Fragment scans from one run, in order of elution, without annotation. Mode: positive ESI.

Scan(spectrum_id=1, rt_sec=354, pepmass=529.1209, mz=[45.9958, 58.0662, 96.0840, 128.1467, 177.0249, 191.0506, 192.0601, 192.9981, 201.1338, 207.0221, 218.1538, 267.2383, 308.0914, 343.1906, 345.0859, 346.0996, 359.0986, 360.1193, 361.0614, 375.0893, 381.0765, 383.0434], ab=[43, 43, 43, 43, 85, 170, 43, 170, 43, 1000, 43, 43, 43, 43, 128, 43, 128, 43, 170, 85, 43, 128])

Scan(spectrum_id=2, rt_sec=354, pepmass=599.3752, mz=[81.8710, 138.1258, 170.0219, 191.0409, 207.0201, 211.1840, 214.8000, 243.0940, 270.7741, 285.0551, 345.0755, 351.4222, 359.0986, 361.0667, 383.0846, 398.0627, 432.1667, 494.1122, 498.3103, 555.3791, 592.1825, 599.3759], ab=[251, 251, 251, 251, 754, 251, 251, 251, 251, 251, 251, 251, 251, 251, 503, 251, 503, 503, 503, 503, 503, 1000])

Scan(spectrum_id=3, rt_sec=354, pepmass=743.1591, mz=[189.0531, 276.1052, 291.6968, 308.0939, 321.1353, 325.2130, 359.1172, 360.8878, 362.4138, 381.0902, 387.4292, 403.0326, 408.1697, 513.1483, 527.1710, 528.1814, 599.3655, 611.8019, 673.4097, 677.3578, 705.8592, 737.3387], ab=[250, 250, 250, 250, 250, 250, 750, 250, 250, 250, 250, 250, 250, 500, 1000, 500, 500, 500, 500, 500, 750, 500])

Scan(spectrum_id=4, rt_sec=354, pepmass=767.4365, mz=[723.3962, 749.4201, 767.4362], ab=[5, 5, 1000])

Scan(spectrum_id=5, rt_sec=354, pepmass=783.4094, mz=[767.4401, 783.4108], ab=[1000, 438])

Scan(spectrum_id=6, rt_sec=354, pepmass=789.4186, mz=[103.9604, 191.0448, 577.3451, 684.1634, 715.3749, 727.3591, 745.3859, 753.4382, 759.4022, 771.3891, 783.4030, 789.4210], ab=[8, 8, 8, 8, 8, 16, 66, 20, 16, 33, 39, 1000])

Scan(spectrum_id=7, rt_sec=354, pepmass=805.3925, mz=[527.1580, 727.3705, 745.3821, 759.3906, 760.0026, 761.3632, 771.4086, 786.9826, 787.3809, 789.4210, 805.3942], ab=[38, 38, 106, 38, 38, 76, 57, 38, 38, 1000, 588])

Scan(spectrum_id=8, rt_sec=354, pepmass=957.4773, mz=[44.9195, 89.9982, 172.7910, 207.0201, 262.0827, 376.4514, 428.4671, 432.1024, 514.1389, 527.1354, 561.1136, 566.0948, 604.7657, 737.3769, 767.3740, 781.4059, 789.3933, 793.3864, 805.3942, 811.3759, 882.2545, 926.2318], ab=[116, 116, 232, 116, 116, 116, 116, 116, 116, 116, 116, 116, 116, 348, 881, 577, 1000, 232, 787, 961, 232, 232])

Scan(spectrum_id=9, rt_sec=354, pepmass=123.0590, mz=[41.0280, 42.0352, 53.0396, 78.0373, 80.0539, 82.0542, 96.0482, 123.0611], ab=[145, 1000, 87, 199, 571, 58, 87, 145])

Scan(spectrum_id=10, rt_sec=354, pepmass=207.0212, mz=[71.9342, 80.0527, 82.9747, 88.0239, 91.1270, 106.0529, 112.0058, 137.8584, 139.1849, 139.8672, 140.0650, 144.0701, 146.9963, 150.1947, 151.0502, 152.9075, 153.8700, 154.1334, 154.9493, 155.8884, 156.0621, 157.8139], ab=[333, 667, 333, 333, 333, 333, 1000, 286, 286, 286, 286, 286, 286, 286, 286, 286, 286, 286, 286, 286, 286, 286])

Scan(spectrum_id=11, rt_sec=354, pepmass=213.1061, mz=[70.0679, 81.0440, 83.0617, 93.0474, 94.0533, 95.0646, 110.0733, 112.0936, 122.0731, 156.0867, 178.0642], ab=[399, 47, 47, 70, 47, 70, 1000, 47, 192, 70, 70])

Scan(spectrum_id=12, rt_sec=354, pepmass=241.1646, mz=[58.0673, 70.0668, 84.0818, 98.0988, 98.9777, 100.1149, 126.0932, 128.1101, 144.1072, 168.1068, 196.1051, 213.1677, 241.1653], ab=[119, 29, 87, 19, 22, 5, 7, 57, 20, 12, 84, 7, 1000])

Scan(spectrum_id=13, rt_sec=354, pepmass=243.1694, mz=[58.0684, 84.0831, 168.1068, 196.1012, 241.1631, 243.1664], ab=[49, 39, 39, 49, 1000, 198])

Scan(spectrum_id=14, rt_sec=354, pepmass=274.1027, mz=[57.0406, 60.0556, 66.0933, 67.0542, 68.0499, 70.0656, 73.0326, 81.0390, 83.0630, 84.0471, 86.1172, 95.0495, 97.0300, 112.0892, 117.0059, 120.0829, 121.0396, 122.0654, 123.0487, 169.0539, 197.0568, 243.1664], ab=[200, 200, 200, 400, 400, 600, 200, 200, 200, 200, 200, 200, 200, 400, 200, 200, 1000, 400, 400, 400, 400, 600])

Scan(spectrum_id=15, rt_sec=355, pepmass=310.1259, mz=[60.0458, 70.0679, 84.0445, 96.0454, 98.0626, 110.0703, 112.0415, 121.0335, 123.0471, 125.0239, 126.0584, 136.0427, 150.0570, 151.0451, 166.0577, 167.0408, 172.0676, 178.0548, 179.0388, 196.0657, 197.0489, 232.0881], ab=[148, 198, 148, 148, 148, 148, 247, 1000, 247, 148, 198, 198, 247, 198, 148, 552, 148, 148, 198, 247, 262, 198])

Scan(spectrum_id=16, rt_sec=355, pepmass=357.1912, mz=[70.0668, 84.0818, 85.0278, 112.0445, 116.0759, 121.0304, 124.0844, 127.0941, 129.1062, 130.0901, 141.0648, 145.0654, 147.1105, 150.0553, 155.0858, 157.1032, 185.0935, 203.1158, 213.0282, 214.1270, 242.1265, 244.1733], ab=[1000, 41, 41, 41, 321, 41, 41, 123, 82, 41, 41, 41, 41, 41, 550, 123, 123, 123, 82, 82, 381, 123])

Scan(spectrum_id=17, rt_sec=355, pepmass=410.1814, mz=[57.9025, 102.0847, 129.0567, 138.0630, 139.9171, 144.0650, 155.0910, 155.9340, 156.1798, 185.0992, 186.0814, 188.9971, 204.1025, 207.1050, 211.1126, 252.1118, 277.1384, 305.1237, 323.1483, 348.1787, 392.1656, 410.1796], ab=[27, 27, 27, 55, 27, 55, 27, 27, 27, 55, 27, 27, 55, 27, 27, 82, 137, 137, 607, 82, 82, 1000])

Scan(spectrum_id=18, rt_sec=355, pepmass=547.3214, mz=[70.0703, 120.0829, 127.0862, 155.0945, 177.0249, 191.0546, 208.1459, 209.0126, 224.9965, 294.1671, 311.2025, 337.2132, 354.2416, 365.2178, 376.2225, 382.2270, 393.2378, 400.2472, 410.1825, 530.3024, 545.6255, 547.3175], ab=[7, 7, 15, 7, 7, 15, 7, 7, 7, 58, 37, 15, 15, 15, 15, 22, 15, 22, 22, 37, 15, 1000])

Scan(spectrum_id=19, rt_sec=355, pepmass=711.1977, mz=[59.0470, 138.1473, 142.0647, 191.0468, 203.8335, 207.0181, 301.0183, 315.7960, 318.0802, 320.3149, 349.8118, 359.1146, 360.1007, 375.0758, 381.1040, 397.0595, 521.1542, 527.1646, 543.1401, 547.3175, 565.1190, 711.1900], ab=[45, 45, 45, 180, 45, 226, 45, 45, 45, 45, 45, 180, 45, 385, 90, 90, 90, 770, 1000, 866, 135, 224])

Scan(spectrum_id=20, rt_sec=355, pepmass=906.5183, mz=[191.0526, 207.0161, 223.1011, 259.0067, 268.1075, 322.1663, 346.0186, 359.0987, 375.4161, 419.0448, 437.5092, 498.9412, 513.1420, 527.1743, 543.1433, 543.7593, 559.0715, 564.6480, 711.2050, 711.3812, 879.2475, 906.5177], ab=[19, 19, 19, 19, 19, 19, 19, 19, 37, 19, 19, 19, 19, 37, 74, 19, 19, 19, 37, 37, 37, 1000])

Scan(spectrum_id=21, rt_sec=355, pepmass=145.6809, mz=[41.0397, 43.0204, 44.0506, 45.0363, 58.0662, 60.0828, 87.0470], ab=[35, 786, 47, 859, 66, 507, 1000])

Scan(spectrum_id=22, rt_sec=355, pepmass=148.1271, mz=[41.0397, 42.0434, 45.0335, 46.9963, 56.0504, 57.0544, 60.0817, 74.0074, 84.0458, 85.0498, 87.0470, 89.0528], ab=[48, 85, 36, 48, 134, 137, 61, 87, 291, 1000, 126, 37])

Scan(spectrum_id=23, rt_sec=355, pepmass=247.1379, mz=[41.0361, 46.0359, 55.0542, 57.0554, 60.0861, 60.9706, 61.0848, 69.0692, 70.0656, 71.0679, 72.0833, 84.0458, 85.0498, 86.1003, 98.0640, 116.0774, 118.0877, 130.0565, 136.0722, 138.0944, 184.1025, 247.1382], ab=[54, 54, 215, 54, 54, 54, 54, 161, 161, 54, 1000, 972, 447, 215, 161, 107, 215, 107, 107, 107, 107, 268])

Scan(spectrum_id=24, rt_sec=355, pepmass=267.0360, mz=[42.0370, 72.0833, 81.0453, 116.0759, 122.0747, 123.0767, 124.0108, 138.9777, 141.0347, 145.0586, 146.0454, 167.1425, 185.0285, 195.9988], ab=[57, 57, 115, 57, 1000, 163, 317, 57, 57, 86, 274, 57, 192, 57])

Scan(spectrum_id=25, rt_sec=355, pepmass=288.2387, mz=[45.9396, 55.0563, 60.0828, 70.0668, 71.0714, 72.0833, 84.0818, 86.1003, 96.0482, 108.9643, 112.9135, 113.0733, 122.0856, 123.0674, 124.0578, 130.0869, 180.1085, 189.1653, 227.2111, 229.1600, 253.1975, 288.2364], ab=[70, 141, 141, 141, 70, 1000, 497, 70, 70, 70, 70, 70, 70, 70, 70, 351, 141, 281, 141, 211, 211, 808])

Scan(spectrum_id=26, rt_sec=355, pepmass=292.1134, mz=[63.0255, 76.0378, 83.0528, 84.0458, 112.0445, 121.0319, 126.0569, 128.0338, 130.0517, 134.0600, 142.0396, 146.0862, 147.1259, 163.0794, 170.1373, 171.8722, 188.0381, 196.0677, 197.0548, 204.0443, 232.0796, 288.2364], ab=[333, 333, 333, 333, 333, 1000, 667, 333, 667, 667, 333, 333, 667, 333, 333, 333, 333, 333, 333, 333, 333, 667])

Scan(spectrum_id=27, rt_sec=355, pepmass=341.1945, mz=[41.9987, 44.0487, 52.9506, 65.0486, 70.0691, 84.0393, 90.0369, 100.1318, 110.0762, 111.0826, 116.0759, 127.0893, 129.0599, 142.1166, 150.0570, 155.0875, 180.1180, 181.1020, 198.1196, 208.1053, 209.1101, 226.1278], ab=[71, 71, 71, 71, 354, 71, 71, 71, 71, 71, 354, 283, 71, 71, 141, 1000, 141, 212, 141, 212, 141, 283])

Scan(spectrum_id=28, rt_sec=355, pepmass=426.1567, mz=[70.9069, 74.0594, 79.0699, 80.0187, 120.0691, 120.9222, 131.0505, 136.0771, 147.0798, 155.0910, 191.0507, 198.1335, 214.0263, 223.0088, 277.3372, 279.1048, 280.1011, 291.1234, 339.1412, 396.1667, 408.1726, 426.1605], ab=[131, 131, 131, 131, 262, 131, 131, 131, 262, 262, 262, 131, 131, 131, 131, 262, 262, 131, 262, 262, 394, 1000])

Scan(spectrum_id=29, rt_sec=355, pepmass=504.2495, mz=[72.0821, 153.8143, 171.0827, 173.1107, 178.0623, 191.0487, 201.1338, 207.0201, 211.1351, 213.1267, 235.1082, 242.1593, 243.0459, 245.8937, 257.1328, 270.1571, 284.2561, 313.9481, 316.1657, 317.7770, 320.8735, 371.2046], ab=[1000, 250, 500, 250, 250, 250, 500, 250, 250, 250, 500, 500, 250, 250, 250, 500, 250, 250, 250, 250, 250, 500])

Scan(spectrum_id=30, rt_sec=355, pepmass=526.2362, mz=[45.0316, 56.0030, 89.0647, 89.8822, 138.8800, 177.0343, 188.1191, 190.0399, 191.0429, 207.0100, 209.0187, 242.1593, 257.2568, 336.0735, 345.0860, 362.0716, 365.1614, 371.1369, 437.2035, 508.2194, 509.2148, 526.2325], ab=[111, 111, 111, 111, 111, 111, 111, 111, 332, 111, 111, 221, 111, 111, 111, 221, 111, 111, 221, 221, 332, 1000])

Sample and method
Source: Homo sapiens
Acquired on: ABI Sciex 6600 TripleTOF
This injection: strain: MCF-7; genotype: YEATS9 knockdown; material: breast cancer cells; sample source: MCF-7 cell; chromatography: Reversed phase; ACQUITY UPLC BEH Amide (100 x 2.1mm,1.7um)
Project: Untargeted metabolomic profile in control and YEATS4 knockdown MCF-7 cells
